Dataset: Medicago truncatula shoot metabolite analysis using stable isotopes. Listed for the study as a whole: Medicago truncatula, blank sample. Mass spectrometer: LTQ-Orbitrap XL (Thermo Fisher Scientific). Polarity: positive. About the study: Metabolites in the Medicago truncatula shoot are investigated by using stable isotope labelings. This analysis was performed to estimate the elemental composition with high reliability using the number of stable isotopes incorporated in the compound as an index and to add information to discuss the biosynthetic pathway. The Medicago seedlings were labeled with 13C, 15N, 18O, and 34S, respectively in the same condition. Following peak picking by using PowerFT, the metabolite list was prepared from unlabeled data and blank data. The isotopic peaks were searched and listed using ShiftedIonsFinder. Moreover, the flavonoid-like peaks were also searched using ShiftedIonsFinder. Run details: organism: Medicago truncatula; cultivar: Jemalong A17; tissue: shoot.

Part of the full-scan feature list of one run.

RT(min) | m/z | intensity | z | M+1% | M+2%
30.01 | 361.186 | 1.4e5 | - | - | -
30.01 | 616.317 | 1.3e5 | - | - | -
30.01 | 417.143 | 1.3e5 | - | - | -
30.01 | 774.412 | 1.2e5 | - | - | -
30.01 | 343.175 | 1.1e5 | - | - | -
30.01 | 231.050 | 1.1e5 | - | - | -
30.01 | 221.075 | 9.9e4 | - | - | -
30.04 | 1085.553 | 2.7e5 | 1 | 56 | -
30.04 | 815.367 | 2.4e5 | 1 | 38 | 11
30.04 | 524.262 | 1.2e5 | - | - | -
30.08 | 456.244 | 1.9e5 | - | - | -
30.08 | 840.459 | 1.7e5 | 1 | 49 | 17
30.12 | 648.255 | 5.0e5 | 1 | 36 | 5
30.12 | 859.393 | 4.9e5 | 1 | 46 | -
30.12 | 884.485 | 1.2e5 | 1 | 45 | -
30.16 | 810.412 | 1.9e5 | 1 | 40 | -
30.16 | 589.322 | 1.3e5 | 1 | 25 | -
30.20 | 211.169 | 4.9e5 | 1 | 13 | -
30.20 | 191.143 | 3.9e5 | 1 | 14 | 4
30.20 | 209.154 | 3.8e5 | 1 | 16 | -
30.20 | 193.159 | 3.4e5 | 1 | 12 | -
30.20 | 133.101 | 2.0e5 | - | - | -
30.20 | 675.266 | 2.0e5 | 1 | 33 | -
30.20 | 928.511 | 1.4e5 | 1 | 49 | 11
30.20 | 175.148 | 1.1e5 | - | - | -
30.23 | 854.438 | 6.7e5 | 1 | 46 | 12
30.23 | 837.411 | 1.1e5 | 1 | 45 | -
30.27 | 903.419 | 5.6e5 | 1 | 50 | 12
30.27 | 575.250 | 3.6e5 | 1 | 37 | -
30.27 | 434.202 | 2.3e5 | - | - | -
30.27 | 972.537 | 1.4e5 | 1 | 53 | -
30.27 | 439.157 | 1.3e5 | - | - | -
30.31 | 501.269 | 1.2e5 | - | - | -
30.31 | 881.438 | 1.1e5 | 1 | 41 | -
30.35 | 942.490 | 4.5e5 | 1 | 47 | 14
30.35 | 947.446 | 3.0e5 | 1 | 48 | 14
30.39 | 420.223 | 9.7e4 | - | - | -
30.43 | 986.516 | 1.3e5 | 1 | 48 | 16
30.47 | 957.505 | 2.3e5 | 1 | 55 | -
30.51 | 102.034 | 4.0e5 | - | - | -
30.59 | 678.266 | 2.9e5 | 1 | 36 | -
30.59 | 396.223 | 2.0e5 | - | - | -
30.67 | 930.505 | 2.2e5 | 1 | 56 | -
30.67 | 591.337 | 1.5e5 | 1 | 29 | -
30.67 | 935.461 | 1.0e5 | 1 | 44 | -
30.71 | 503.337 | 9.4e4 | - | - | -
30.75 | 693.313 | 2.6e5 | 1 | 36 | -
30.78 | 676.281 | 2.9e5 | 1 | 31 | -
30.78 | 975.456 | 9.5e4 | 1 | 43 | -
30.82 | 191.143 | 1.5e5 | - | - | -
30.82 | 898.464 | 1.2e5 | 1 | 45 | -
30.86 | 209.153 | 1.5e5 | - | - | -
30.94 | 470.259 | 5.2e5 | 1 | 23 | -
30.94 | 475.215 | 1.8e5 | - | - | -
30.98 | 647.271 | 4.3e5 | 1 | 33 | 5
30.98 | 813.463 | 3.9e5 | 1 | 41 | 11
30.98 | 653.258 | 1.1e5 | 1 | 36 | -
31.05 | 673.306 | 9.9e4 | 1 | 37 | -
31.09 | 709.343 | 1.4e5 | 1 | 41 | -
31.13 | 547.144 | 1.0e5 | - | - | -
31.21 | 957.505 | 6.6e5 | 1 | 51 | 15
31.21 | 102.034 | 4.0e5 | - | - | -
31.25 | 423.362 | 1.1e5 | 1 | 23 | -
31.29 | 475.215 | 5.9e5 | 1 | 22 | -
31.29 | 345.154 | 1.6e5 | 1 | 16 | -
31.29 | 661.286 | 1.4e5 | 1 | 37 | -
31.29 | 217.073 | 1.3e5 | - | - | -
31.29 | 271.274 | 1.1e5 | - | - | -
31.29 | 363.165 | 1.0e5 | - | - | -
31.36 | 523.253 | 1.0e5 | - | - | -
31.48 | 503.337 | 1.7e5 | 1 | 30 | -
31.48 | 798.463 | 1.0e5 | 1 | 36 | -
31.56 | 482.259 | 4.9e5 | 1 | 24 | -
31.56 | 465.233 | 3.6e5 | 1 | 25 | -
31.56 | 447.222 | 2.7e5 | 1 | 23 | -
31.56 | 487.215 | 2.5e5 | 1 | 29 | -
31.56 | 252.093 | 1.5e5 | 2 | 21 | -
31.59 | 1085.553 | 1.8e5 | 1 | 65 | -
31.71 | 525.269 | 9.5e4 | - | - | -
31.76 | 1087.568 | 6.4e5 | 1 | 61 | 22
31.76 | 809.432 | 2.1e5 | 1 | 43 | -
31.76 | 826.458 | 1.7e5 | 1 | 63 | -
31.76 | 503.337 | 1.0e5 | - | - | -
31.80 | 470.259 | 2.0e5 | 1 | 22 | -
31.84 | 244.191 | 3.7e5 | 1 | 15 | -
31.84 | 517.316 | 1.3e5 | - | - | -
31.84 | 226.180 | 9.4e4 | - | - | -
31.88 | 1029.526 | 6.1e5 | 1 | 59 | 17
31.92 | 590.353 | 3.3e5 | 1 | 29 | -
31.92 | 595.309 | 1.3e5 | 1 | 34 | -
31.92 | 561.246 | 1.1e5 | 2 | 74 | -
31.96 | 271.060 | 5.9e5 | 1 | 16 | -
31.96 | 482.260 | 2.7e5 | 1 | 23 | -
31.96 | 465.233 | 2.0e5 | 1 | 24 | -
31.96 | 487.215 | 1.7e5 | 1 | 22 | -
31.96 | 447.222 | 1.3e5 | 1 | 27 | -
32.00 | 1101.548 | 1.1e5 | 1 | 63 | 23
32.07 | 925.422 | 1.0e5 | 1 | 49 | -
32.10 | 713.335 | 2.0e5 | 1 | 30 | -
32.10 | 305.018 | 1.0e5 | - | - | -
32.10 | 708.380 | 9.4e4 | - | - | -
32.13 | 950.517 | 5.9e5 | 1 | 42 | 13
32.13 | 224.080 | 4.7e5 | 2 | 19 | -
32.13 | 505.196 | 4.6e5 | 1 | 24 | 4
32.13 | 210.047 | 4.0e5 | 2 | 18 | -
32.13 | 955.473 | 2.4e5 | - | - | -
32.13 | 486.222 | 1.8e5 | 2 | 53 | -
32.13 | 249.060 | 1.8e5 | - | - | -
32.13 | 253.101 | 1.8e5 | 2 | 26 | -
32.13 | 771.260 | 1.7e5 | - | - | -
32.13 | 971.437 | 1.5e5 | 1 | 37 | -
32.20 | 269.044 | 1.2e5 | - | - | -
32.23 | 522.187 | 1.2e5 | - | - | -
32.23 | 538.182 | 1.0e5 | 1 | 32 | -
32.27 | 642.333 | 1.0e5 | - | - | -
32.35 | 590.353 | 1.4e5 | 1 | 36 | -
32.39 | 102.034 | 3.7e5 | - | - | -
32.39 | 482.259 | 1.1e5 | 1 | 20 | -
32.47 | 519.332 | 1.6e5 | 1 | 30 | -
32.47 | 695.364 | 1.6e5 | 1 | 35 | -
32.55 | 957.505 | 1.4e5 | 1 | 48 | -
32.59 | 941.510 | 1.6e5 | 1 | 49 | -
32.71 | 817.434 | 3.6e5 | 1 | 49 | 11
32.71 | 489.357 | 2.1e5 | 1 | 31 | -
32.71 | 437.716 | 1.1e5 | 2 | 44 | -
32.75 | 417.203 | 3.1e5 | 2 | 44 | -
32.75 | 593.278 | 2.9e5 | 1 | 28 | -
32.75 | 571.296 | 2.5e5 | 1 | 24 | -
32.75 | 471.347 | 2.5e5 | 1 | 31 | -
32.75 | 305.125 | 9.5e4 | - | - | -
32.87 | 316.284 | 3.8e5 | 1 | 19 | -
32.91 | 492.223 | 1.3e5 | 1 | 27 | -
32.99 | 489.230 | 2.7e5 | 1 | 25 | -
32.99 | 957.505 | 9.7e4 | 1 | 43 | -
33.03 | 335.196 | 1.2e5 | - | - | -
33.14 | 116.173 | 3.6e5 | - | - | -
33.14 | 1073.552 | 1.1e5 | 1 | 67 | 19
33.18 | 116.285 | 3.3e5 | - | - | -
33.18 | 542.256 | 3.3e5 | 2 | 71 | -
33.18 | 1064.531 | 1.4e5 | 2 | 110 | -
33.18 | 116.396 | 1.1e5 | - | - | -
33.18 | 737.411 | 9.9e4 | 1 | 41 | -
33.25 | 675.266 | 3.0e5 | 1 | 43 | 8
33.32 | 104.948 | 1.1e5 | - | - | -
33.47 | 104.948 | 4.6e5 | - | - | -
33.47 | 491.240 | 4.4e5 | 2 | 51 | -
33.47 | 962.499 | 3.2e5 | 2 | 102 | -
33.47 | 105.059 | 1.4e5 | - | - | -
33.54 | 484.275 | 1.7e5 | 1 | 19 | -
33.62 | 230.248 | 2.7e5 | - | - | -
33.66 | 748.476 | 1.7e5 | - | - | -
33.74 | 1013.531 | 2.1e5 | 1 | 50 | 20
33.74 | 555.316 | 1.1e5 | 1 | 28 | -
33.78 | 658.408 | 1.1e5 | 1 | 42 | -
33.82 | 102.034 | 3.7e5 | - | - | -
33.82 | 228.268 | 3.0e5 | 1 | 16 | -
33.98 | 562.769 | 1.3e5 | 2 | 52 | -
33.98 | 287.140 | 1.0e5 | - | - | -
33.98 | 1067.539 | 1.0e5 | 1 | 60 | -
34.02 | 599.409 | 1.2e5 | 1 | 43 | 10
34.10 | 187.126 | 2.6e5 | 1 | 9 | -
34.10 | 203.121 | 1.2e5 | - | - | -
34.22 | 285.076 | 9.6e4 | - | - | -
34.30 | 585.256 | 1.1e5 | 2 | 59 | -
34.45 | 811.447 | 1.2e5 | 1 | 39 | -
34.57 | 313.070 | 2.3e5 | 1 | 19 | -
34.61 | 899.500 | 1.6e5 | 1 | 56 | 12
34.69 | 348.219 | 2.0e5 | - | - | -
34.69 | 658.328 | 1.1e5 | 1 | 28 | -
34.73 | 1051.508 | 2.1e5 | 1 | 51 | 17
34.73 | 534.240 | 1.9e5 | 2 | 55 | -
34.73 | 114.392 | 1.1e5 | - | - | -
34.85 | 634.343 | 9.9e4 | - | - | -
34.93 | 963.492 | 2.0e5 | 1 | 56 | 12
34.93 | 510.746 | 1.6e5 | 2 | 55 | -
34.93 | 104.612 | 1.0e5 | - | - | -
34.97 | 797.468 | 2.7e5 | 1 | 46 | -
35.12 | 1084.568 | 2.5e5 | 1 | 59 | 20
35.12 | 1067.542 | 2.2e5 | 1 | 63 | -
35.12 | 583.399 | 1.5e5 | 1 | 33 | -
35.12 | 741.420 | 1.3e5 | 1 | 41 | 14
35.12 | 1089.524 | 1.1e5 | 1 | 60 | -
35.20 | 199.133 | 3.1e5 | 1 | 11 | -
35.20 | 181.122 | 1.2e5 | - | - | -
35.35 | 223.063 | 1.7e5 | - | - | -
35.39 | 301.070 | 4.4e5 | 1 | 19 | -
35.39 | 629.260 | 2.6e5 | 1 | 38 | -
35.39 | 1117.579 | 1.5e5 | 1 | 74 | 18
35.43 | 328.284 | 1.1e5 | 1 | 31 | -
35.47 | 118.840 | 5.8e5 | - | - | -
35.47 | 1054.552 | 1.2e5 | 2 | 145 | -
35.52 | 118.951 | 5.5e5 | - | - | -
35.52 | 743.436 | 1.7e5 | 1 | 52 | 8
35.52 | 291.195 | 1.3e5 | 1 | 18 | -
35.52 | 907.505 | 1.0e5 | 1 | 61 | -
35.56 | 118.896 | 1.9e5 | - | - | -
35.56 | 761.447 | 1.6e5 | 1 | 40 | -
35.56 | 1051.547 | 9.9e4 | 1 | 74 | -
35.60 | 1055.541 | 2.3e5 | 1 | 56 | 29
35.64 | 228.196 | 5.0e5 | 1 | 16 | -
